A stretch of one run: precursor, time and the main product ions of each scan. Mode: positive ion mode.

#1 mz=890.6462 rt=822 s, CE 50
820.4753, 52 / 767.4395, 100 / 654.3618, 72 / 637.3487, 41 / 553.3075, 48

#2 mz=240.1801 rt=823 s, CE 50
159.9025, 83 / 115.4453, 78 / 99.3849, 76 / 85.7891, 82 / 62.3438, 100

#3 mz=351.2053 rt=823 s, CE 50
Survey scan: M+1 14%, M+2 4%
222.0979, 78 / 158.1373, 88 / 157.1340, 100 / 116.0001, 49 / 84.0807, 55

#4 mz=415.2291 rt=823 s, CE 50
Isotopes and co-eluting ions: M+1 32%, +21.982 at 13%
244.1658, 58 / 191.8870, 30 / 132.8318, 32 / 127.0505, 37 / 110.0720, 27 / 82.0588, 34 / 70.0652, 100 / 62.9390, 33 / 60.0284, 29

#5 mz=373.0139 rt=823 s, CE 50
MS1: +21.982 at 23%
351.8192, 84 / 347.9822, 82 / 182.8704, 93 / 170.9050, 79 / 142.9476, 100 / 128.9654, 74 / 93.9102, 72 / 75.1054, 80 / 68.0332, 87 / 57.0258, 77 / 56.9976, 81 / 53.0309, 72

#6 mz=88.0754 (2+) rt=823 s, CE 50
143.1690, 11 / 88.0756, 100 / 71.0490, 15 / 70.0650, 53 / 52.7286, 10 / 49.8066, 9 / 43.0177, 21

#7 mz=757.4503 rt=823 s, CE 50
3768.6846, 95 / 1764.8164, 100 / 891.5135, 96 / 802.8224, 89

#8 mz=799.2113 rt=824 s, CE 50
498.7468, 100

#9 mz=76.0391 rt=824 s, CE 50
76.0393, 100 / 65.1341, 42

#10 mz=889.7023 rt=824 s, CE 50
228.4289, 38 / 129.1020, 43 / 120.0809, 42 / 110.0715, 100 / 97.3336, 25 / 95.6731, 27

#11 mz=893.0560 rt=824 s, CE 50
414.2565, 100

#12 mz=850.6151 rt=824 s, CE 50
248.1186, 32 / 241.1165, 34 / 219.1411, 38 / 118.1020, 30 / 118.0891, 30 / 110.0714, 100

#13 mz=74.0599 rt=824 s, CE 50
74.0603, 8 / 46.0650, 100

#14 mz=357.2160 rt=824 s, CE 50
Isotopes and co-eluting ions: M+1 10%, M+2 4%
225.1269, 100 / 203.8815, 10 / 168.0690, 38 / 108.8541, 8 / 108.8431, 10 / 58.0651, 48

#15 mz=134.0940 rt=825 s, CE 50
117.0741, 39 / 116.0906, 4 / 71.0684, 100 / 70.0651, 41

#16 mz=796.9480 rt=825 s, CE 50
772.4110, 92 / 767.4562, 100 / 445.2102, 72

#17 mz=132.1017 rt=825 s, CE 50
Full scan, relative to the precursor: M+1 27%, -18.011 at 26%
116.0704, 31 / 115.0865, 4 / 86.0963, 54 / 70.0650, 100 / 44.0495, 8

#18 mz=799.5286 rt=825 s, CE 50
797.7360, 100

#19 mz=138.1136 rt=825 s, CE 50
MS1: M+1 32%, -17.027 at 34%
121.0873, 31 / 74.0785, 100 / 41.9839, 5

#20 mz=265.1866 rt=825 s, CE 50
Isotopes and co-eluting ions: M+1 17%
228.4328, 99 / 152.2009, 88 / 132.6297, 81 / 127.6516, 95 / 109.9223, 83 / 98.3571, 86 / 94.4602, 92 / 67.2847, 100 / 58.8857, 96

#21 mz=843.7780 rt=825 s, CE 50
636.6056, 100

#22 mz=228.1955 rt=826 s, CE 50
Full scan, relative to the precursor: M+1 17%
95.0851, 100

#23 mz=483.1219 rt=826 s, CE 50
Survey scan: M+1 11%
394.3965, 90 / 368.6188, 96 / 308.3742, 90 / 189.7080, 85 / 94.6382, 100 / 76.6058, 83 / 73.8998, 89

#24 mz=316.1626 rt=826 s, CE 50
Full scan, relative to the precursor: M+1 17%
270.7250, 100 / 154.7380, 90 / 109.2678, 97 / 94.5704, 94 / 72.0196, 83 / 54.3047, 81 / 54.1485, 89 / 51.4041, 88

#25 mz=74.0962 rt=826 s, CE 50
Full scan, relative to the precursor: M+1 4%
74.0963, 100 / 46.0650, 10

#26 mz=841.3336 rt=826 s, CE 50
767.4464, 100 / 667.3681, 32 / 656.3633, 28 / 655.3607, 32 / 654.3638, 76 / 554.2817, 28 / 553.3111, 57 / 476.2614, 29

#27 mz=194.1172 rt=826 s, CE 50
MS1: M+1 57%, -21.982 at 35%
194.1174, 45 / 135.0439, 100 / 111.0409, 7 / 107.0496, 22 / 58.0651, 27

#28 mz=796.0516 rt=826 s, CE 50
745.2724, 82 / 680.7935, 85 / 166.9597, 80 / 156.8464, 84 / 116.0713, 100 / 84.0805, 80

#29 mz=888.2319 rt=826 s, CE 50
495.6087, 85 / 359.1703, 89 / 155.6266, 81 / 126.3785, 100 / 105.1817, 86

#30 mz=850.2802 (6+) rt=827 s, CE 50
1336.9265, 100 / 844.9445, 100

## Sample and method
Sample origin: Plasmodium falciparum in human red blood cells
Instrument: Thermo Orbitrap Exploris 240
Sample: time: 8 h; material: red blood cells; health: infected; strain: PfD7-GFP; treatment: vehicle (DMSO); chromatography: HILIC; Atlantis Premier BEH Z-HILIC (100 x 2.1mm, 1.7um)
Data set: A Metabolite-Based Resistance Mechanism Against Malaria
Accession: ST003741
